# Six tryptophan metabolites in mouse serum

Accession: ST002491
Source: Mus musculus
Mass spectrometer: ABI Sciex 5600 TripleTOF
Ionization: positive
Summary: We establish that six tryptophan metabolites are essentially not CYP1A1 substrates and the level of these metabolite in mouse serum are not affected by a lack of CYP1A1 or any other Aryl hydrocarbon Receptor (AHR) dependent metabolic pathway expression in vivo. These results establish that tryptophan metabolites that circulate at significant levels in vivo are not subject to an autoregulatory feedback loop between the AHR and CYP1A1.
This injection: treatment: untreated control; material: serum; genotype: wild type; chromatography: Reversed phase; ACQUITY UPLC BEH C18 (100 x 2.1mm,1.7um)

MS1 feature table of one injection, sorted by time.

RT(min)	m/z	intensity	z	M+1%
16.71	849.5565	3.7e3	-	-
16.71	799.5404	2.8e3	-	-
16.71	748.5219	2.1e3	-	-
16.71	903.5375	1.6e3	-	-
16.71	782.0830	1.2e3	-	-
16.71	948.5663	1.1e3	-	-
16.71	812.5875	1.1e3	-	-
16.75	938.5417	2.3e3	-	-
16.75	925.5671	1.6e3	1	52
16.75	838.5920	1.5e3	-	-
16.75	821.5252	1.2e3	-	-
16.75	860.5828	1.2e3	-	-
16.75	740.5172	8.9e2	-	-
16.75	281.2453	7.9e2	-	-
16.75	522.3501	7.5e2	-	-
16.79	621.2958	4.1e3	-	-
16.79	754.4174	4.0e3	-	-
16.79	745.5490	2.2e3	-	-
16.79	803.5552	1.9e3	-	-
16.79	863.5414	1.7e3	-	-
16.79	918.5301	1.4e3	-	-
16.79	821.5774	1.3e3	-	-
16.83	570.4515	2.6e3	-	-
16.83	860.5164	1.8e3	-	-
16.83	903.5254	1.8e3	-	-
16.83	782.0703	1.4e3	-	-
16.83	797.5193	1.0e3	-	-
16.83	964.5676	6.9e2	-	-
16.87	369.1824	3.0e3	-	-
16.87	885.5184	1.3e3	-	-
16.91	792.5580	4.2e3	-	-
16.91	377.3229	3.9e3	1	26
16.91	852.5331	2.7e3	-	-
16.91	895.5389	1.5e3	-	-
16.91	646.3865	1.4e3	-	-
16.91	883.5604	1.3e3	-	-
16.91	934.5860	1.0e3	-	-
16.91	392.2244	7.8e2	-	-
16.95	772.5652	4.0e3	-	-
16.95	421.3471	1.8e3	-	-
